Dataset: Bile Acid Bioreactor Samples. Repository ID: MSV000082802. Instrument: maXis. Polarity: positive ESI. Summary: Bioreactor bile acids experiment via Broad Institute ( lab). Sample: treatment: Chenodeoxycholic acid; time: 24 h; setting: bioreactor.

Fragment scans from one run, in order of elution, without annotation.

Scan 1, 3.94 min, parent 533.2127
strong (>30%): 146.0270 229.1556
medium (5-30%): 104.0499 169.1317 217.0918 229.0665 229.1212 230.1569 263.1308 277.0602

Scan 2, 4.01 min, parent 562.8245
strong (>30%): 171.1488 199.1081 199.1436 227.1021 344.1814 455.2639
medium (5-30%): 245.1130 326.1723 342.1806 472.2914

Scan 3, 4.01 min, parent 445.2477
strong (>30%): 136.0753 217.1335 229.1549 235.1429 383.2308
medium (5-30%): 155.0825 245.1311 263.1406 286.1743 399.1981

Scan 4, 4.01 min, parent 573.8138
strong (>30%): 171.1486 199.1086 199.1434 227.1032 344.1814 474.7429 475.2466
medium (5-30%): 230.1143 345.1841 455.2654

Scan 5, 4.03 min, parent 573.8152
strong (>30%): 171.1487 199.1071 199.1446 227.1037 344.1812 474.7436 475.2462
medium (5-30%): 245.1130 345.1830 455.2657

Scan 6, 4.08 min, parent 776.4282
strong (>30%): 245.1120
medium (5-30%): 230.1214 246.1139 331.1646 430.2371 583.3312 584.3270 707.4106 725.4249 726.4167

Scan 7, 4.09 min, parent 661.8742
strong (>30%): 245.1136
medium (5-30%): 116.0686 230.1112 246.1206 247.1203 355.1600 397.2397 455.2698 496.3114 583.3323

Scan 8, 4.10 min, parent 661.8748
strong (>30%): 245.1134
medium (5-30%): 246.1159 397.2439 496.3122 583.3238
weak (<5%): 230.1175 242.1488 455.2645 497.3107 584.3246

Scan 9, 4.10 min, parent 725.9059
strong (>30%): 245.1128
medium (5-30%): 246.1183 525.3019 583.3193 584.3192 624.3708 625.3672
weak (<5%): 341.1795 428.2166 508.2665

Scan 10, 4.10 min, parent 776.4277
strong (>30%): 245.1131
medium (5-30%): 230.1157 246.1180 331.1675 373.1723 626.3586 707.3990 708.3964 725.4175 726.4304

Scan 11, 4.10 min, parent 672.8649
strong (>30%): 245.1138 473.2762
medium (5-30%): 199.1064 230.1127 246.1161 298.1751 397.2485 474.2771 496.3130 583.3259

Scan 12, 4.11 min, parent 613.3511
strong (>30%): 245.1128
medium (5-30%): 86.0989 148.0604 169.1306 201.1206 227.0967 246.1168 296.1962 355.1669 583.3228

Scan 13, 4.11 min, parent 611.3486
strong (>30%): 245.1139
medium (5-30%): 197.1272 244.1296 246.1165 296.1957 344.1806 355.1599 455.2635 583.3184 584.3262

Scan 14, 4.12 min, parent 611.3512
strong (>30%): 245.1130
medium (5-30%): 197.1263 209.0917 227.1021 229.1549 246.1172 296.1929 395.2639 583.3250
weak (<5%): 342.1838

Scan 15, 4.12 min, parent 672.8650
strong (>30%): 245.1130 473.2782 474.2777
medium (5-30%): 199.1068 229.1564 246.1152 342.1898 397.2462 496.3122 583.3192

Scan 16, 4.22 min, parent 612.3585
strong (>30%): 199.1446 227.1012 344.1793
medium (5-30%): 171.1494 245.1137 287.1473 298.2133 342.1809 583.3207 584.3284

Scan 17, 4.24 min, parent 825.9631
strong (>30%): 344.1821 725.4179
medium (5-30%): 227.1019 230.1119 244.1309 345.1813 527.2809 626.3433 726.4247 727.4276

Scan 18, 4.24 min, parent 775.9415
strong (>30%): 344.1830 624.3690
medium (5-30%): 227.1010 228.1096 245.1154 345.1851 583.3240 607.3680 625.3679 626.3674

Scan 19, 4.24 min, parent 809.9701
strong (>30%): 360.1930
medium (5-30%): 155.0630 245.1131 344.1764 361.1954 362.1897 459.2538 674.3435 685.2874 706.7102

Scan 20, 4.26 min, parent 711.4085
strong (>30%): 344.1808
medium (5-30%): 227.1026 345.1842 397.2462 496.3112 497.3143 583.3226 584.3280
weak (<5%): 199.1089 472.2415

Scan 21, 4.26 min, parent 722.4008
strong (>30%): 227.1037 298.1756 344.1822 345.1853 496.3086
medium (5-30%): 199.1079 245.1275 397.2426 497.3132 583.3132

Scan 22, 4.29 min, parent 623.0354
strong (>30%): 477.9877 540.0068 623.0319
medium (5-30%): 393.9713 413.9777 415.9720 455.9855 475.9920 541.0096 558.0154

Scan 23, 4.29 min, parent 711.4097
strong (>30%): 344.1806
medium (5-30%): 199.1093 227.1014 298.1800 326.1671 345.1886 346.1927 397.2413 496.3124 583.3198

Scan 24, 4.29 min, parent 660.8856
strong (>30%): 344.1794
medium (5-30%): 227.1049 229.1515 245.1087 296.1969 297.2058 345.1840 395.2670 492.3163 583.3159

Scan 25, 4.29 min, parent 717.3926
strong (>30%): 245.1139 583.3195
medium (5-30%): 246.1149 344.1842 409.2086 496.3135 508.2813 584.3253 607.3408 608.3453

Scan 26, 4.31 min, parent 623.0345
strong (>30%): 477.9900 540.0073 558.0163 623.0314
medium (5-30%): 393.9710 413.9785 415.9754 455.9887 475.9945 541.0089

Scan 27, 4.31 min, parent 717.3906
strong (>30%): 245.1145 508.2769
medium (5-30%): 246.1171 409.2061 480.2785 509.2727 583.3258 584.3243 607.3456 608.3406

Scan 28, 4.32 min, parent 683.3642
strong (>30%): 230.1133
medium (5-30%): 147.1126 153.1073 198.1244 213.0893 215.1338 229.1495 231.1104 245.1146 360.1920

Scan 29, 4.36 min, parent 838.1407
strong (>30%): 245.1145
medium (5-30%): 226.1186 231.1128 246.1157 344.1899 453.2558 455.2654 583.3312 653.3666 827.4186

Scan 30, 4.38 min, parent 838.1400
strong (>30%): 245.1139
medium (5-30%): 226.1176 246.1168 326.2010 583.3204 584.3263 653.3641
weak (<5%): 242.1496 344.1885 827.4384

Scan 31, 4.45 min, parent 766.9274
strong (>30%): 344.1801 508.2781 583.3286 607.3588
medium (5-30%): 227.1023 345.1856 409.2081 480.2802 509.2919 608.3451

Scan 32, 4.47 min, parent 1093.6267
strong (>30%): 344.1814 926.4968
medium (5-30%): 345.1804 472.2368 473.2480 585.3290 927.5051 1025.5642
weak (<5%): 535.3206 584.3272

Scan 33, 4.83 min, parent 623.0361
strong (>30%): 477.9902 540.0070 558.0162 623.0321
medium (5-30%): 393.9714 413.9774 415.9741 455.9898 475.9936 541.0102

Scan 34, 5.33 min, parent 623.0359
strong (>30%): 477.9904 540.0065 558.0183 623.0325
medium (5-30%): 393.9715 413.9784 415.9725 455.9889 475.9930 541.0079

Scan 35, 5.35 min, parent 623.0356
strong (>30%): 477.9886 540.0060 558.0150 623.0319
medium (5-30%): 393.9676 413.9762 415.9716 455.9865 475.9968 541.0104

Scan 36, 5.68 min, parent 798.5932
strong (>30%): 355.2643 373.2735 391.2839 392.2842
medium (5-30%): 337.2503 374.2782 375.2786 408.3081 409.3112 413.2648

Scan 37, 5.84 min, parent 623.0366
strong (>30%): 477.9887 540.0063 558.0174 623.0302
medium (5-30%): 393.9739 413.9766 415.9718 455.9884 475.9926 541.0110

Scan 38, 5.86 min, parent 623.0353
strong (>30%): 477.9892 540.0073 558.0139 623.0322
medium (5-30%): 331.9547 393.9715 413.9757 415.9730 455.9888 475.9936

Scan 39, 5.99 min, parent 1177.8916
strong (>30%): 357.2785 375.2895
medium (5-30%): 358.2810 376.2929 785.5951
weak (<5%): 339.2685 359.2838 393.3014 786.6017

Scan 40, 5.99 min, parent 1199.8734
strong (>30%): 415.2807 433.2923
medium (5-30%): 416.2858 434.2992 807.5707 808.5747
weak (<5%): 357.2789 417.2857 809.5994

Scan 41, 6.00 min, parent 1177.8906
strong (>30%): 357.2791
medium (5-30%): 358.2831 375.2897 376.2944 393.2988 785.5925
weak (<5%): 339.2650 359.2808 786.5986

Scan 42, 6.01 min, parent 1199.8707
strong (>30%): 415.2829 433.2911
medium (5-30%): 155.0720 416.2839 434.2951 807.5729 808.5779
weak (<5%): 417.2854 611.9349 809.5914

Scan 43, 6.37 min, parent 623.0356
strong (>30%): 477.9884 540.0062 558.0153 623.0302
medium (5-30%): 331.9513 393.9693 413.9799 415.9728 455.9858 475.9948

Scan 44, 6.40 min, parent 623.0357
strong (>30%): 477.9890 540.0059 623.0302
medium (5-30%): 331.9572 393.9709 413.9739 415.9736 455.9881 475.9956 558.0165

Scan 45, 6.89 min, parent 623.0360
strong (>30%): 477.9880 540.0069 558.0154 623.0320
medium (5-30%): 331.9532 393.9698 413.9760 415.9727 455.9864 475.9935

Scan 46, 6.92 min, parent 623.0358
strong (>30%): 477.9892 540.0055 558.0173 623.0319
medium (5-30%): 331.9529 393.9705 413.9739 455.9875 475.9911 541.0048

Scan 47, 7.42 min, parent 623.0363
strong (>30%): 477.9896 540.0041 558.0146 623.0298
medium (5-30%): 393.9697 413.9787 415.9709 455.9856 475.9900 541.0060

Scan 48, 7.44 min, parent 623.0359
strong (>30%): 477.9919 540.0065 558.0174 623.0320
medium (5-30%): 393.9713 413.9769 415.9728 455.9880 475.9911 541.0111

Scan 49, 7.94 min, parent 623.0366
strong (>30%): 477.9890 540.0062 623.0325
medium (5-30%): 331.9541 393.9701 413.9787 415.9711 455.9893 475.9939 558.0154

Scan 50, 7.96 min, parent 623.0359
strong (>30%): 477.9919 540.0069 558.0175 623.0338
medium (5-30%): 331.9557 393.9689 413.9795 415.9708 455.9889 475.9932

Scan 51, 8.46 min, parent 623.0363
strong (>30%): 477.9887 540.0061 558.0180 623.0314
medium (5-30%): 331.9535 393.9702 415.9724 455.9852 457.9872 475.9929

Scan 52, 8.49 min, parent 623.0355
strong (>30%): 477.9899 540.0046 623.0333
medium (5-30%): 331.9543 393.9703 413.9760 415.9731 455.9878 475.9897 558.0150

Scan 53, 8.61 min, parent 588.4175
strong (>30%): 588.4143
medium (5-30%): 267.9542 305.2478 586.0580

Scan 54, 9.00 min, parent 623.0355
strong (>30%): 477.9914 540.0063 558.0191 623.0301
medium (5-30%): 393.9724 413.9789 415.9705 455.9890 475.9949 541.0055

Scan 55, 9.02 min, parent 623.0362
strong (>30%): 477.9876 540.0048 558.0181 623.0327
medium (5-30%): 331.9550 393.9704 413.9769 415.9724 455.9901 475.9935

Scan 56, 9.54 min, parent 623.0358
strong (>30%): 477.9886 540.0046 558.0163 623.0320
medium (5-30%): 331.9536 393.9697 413.9747 415.9731 455.9884 475.9907

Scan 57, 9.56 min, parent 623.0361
strong (>30%): 477.9906 540.0065 558.0157 623.0322
medium (5-30%): 393.9702 413.9755 415.9720 455.9877 475.9928 541.0091

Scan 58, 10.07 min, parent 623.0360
strong (>30%): 477.9877 540.0056 623.0322
medium (5-30%): 393.9706 413.9783 415.9717 455.9877 475.9930 541.0064 558.0157

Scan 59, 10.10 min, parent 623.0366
strong (>30%): 477.9903 540.0062 623.0322
medium (5-30%): 393.9703 413.9748 415.9752 455.9862 475.9920 541.0108 558.0185

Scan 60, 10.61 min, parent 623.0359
strong (>30%): 477.9898 540.0057 623.0321
medium (5-30%): 393.9701 413.9765 415.9711 455.9879 475.9955 541.0114 558.0189

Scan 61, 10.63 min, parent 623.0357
strong (>30%): 477.9901 540.0062 558.0175 623.0325
medium (5-30%): 331.9544 393.9700 413.9785 415.9725 455.9903 475.9933

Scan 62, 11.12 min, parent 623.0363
strong (>30%): 477.9893 540.0067 623.0330
medium (5-30%): 393.9719 413.9763 415.9730 455.9864 475.9928 541.0075 558.0171

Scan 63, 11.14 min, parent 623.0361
strong (>30%): 477.9896 540.0068 558.0161 623.0329
medium (5-30%): 393.9721 413.9763 415.9741 455.9881 475.9933 541.0067

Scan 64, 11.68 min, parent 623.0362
strong (>30%): 477.9975 540.0079 623.0319
medium (5-30%): 331.9523 393.9699 415.9737 455.9834 475.9947 541.0053 558.0217

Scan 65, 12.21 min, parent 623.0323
strong (>30%): 226.9508 477.9994 540.0046 623.0276
medium (5-30%): 219.0024 319.9857 329.9596 415.9747 443.3186 558.0285

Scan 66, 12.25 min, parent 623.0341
strong (>30%): 162.0508 176.0761 218.9222 257.9105 284.9244 393.9741 415.6737 477.9849 539.9960 558.0176

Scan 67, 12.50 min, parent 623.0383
strong (>30%): 158.9677 248.9828 455.9944 540.0157 558.0155 623.0339
medium (5-30%): 216.9283 291.9438 362.0898 415.9701

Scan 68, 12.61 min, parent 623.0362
strong (>30%): 226.9493 244.0599 350.0453 455.9889 457.0161 478.0022 540.0197 541.0040 558.0347 623.0324

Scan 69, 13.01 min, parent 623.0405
strong (>30%): 289.9356 393.9471 415.9736 455.9844 475.9922 477.9844 540.0045
medium (5-30%): 306.9508

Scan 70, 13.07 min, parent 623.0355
strong (>30%): 540.0083 558.0185 623.0343
medium (5-30%): 135.0027 226.9524 247.9620 455.9883 457.9807 475.9881 477.9945

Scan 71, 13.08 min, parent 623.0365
strong (>30%): 226.9523 540.0051 558.0309 623.0376
medium (5-30%): 90.9721 216.9247 252.9758 393.9691 413.9821 415.9798

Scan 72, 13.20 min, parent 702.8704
strong (>30%): 226.9514
medium (5-30%): 158.9648 362.9278 430.9163
weak (<5%): 90.9778 227.9499 294.9363 431.9155 498.9075 658.4684

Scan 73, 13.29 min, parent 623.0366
strong (>30%): 477.9878 540.0076 623.0286
medium (5-30%): 158.9631 226.9498 331.9556 415.9716 455.9829 475.9964 558.0189

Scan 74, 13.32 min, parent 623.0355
strong (>30%): 477.9935 540.0051 558.0140 623.0344
medium (5-30%): 331.9577 393.9713 413.9776 415.9747 455.9902 475.9835

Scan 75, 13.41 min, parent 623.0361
strong (>30%): 477.9893 540.0079 558.0165 623.0327
medium (5-30%): 331.9517 393.9731 413.9764 415.9752 455.9856 475.9939

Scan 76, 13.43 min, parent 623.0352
strong (>30%): 477.9873 540.0049 558.0166 623.0312
medium (5-30%): 393.9705 413.9728 415.9707 455.9887 475.9955 541.0079

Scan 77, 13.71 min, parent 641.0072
strong (>30%): 102.0589 337.1841 444.9274 602.0249 622.0425

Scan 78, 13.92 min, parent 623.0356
strong (>30%): 477.9890 540.0070 558.0176 623.0325
medium (5-30%): 393.9719 413.9763 415.9741 455.9880 475.9933 541.0098

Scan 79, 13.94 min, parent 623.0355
strong (>30%): 477.9886 540.0054 558.0168 623.0320
medium (5-30%): 393.9699 413.9761 415.9717 455.9862 475.9929 541.0092
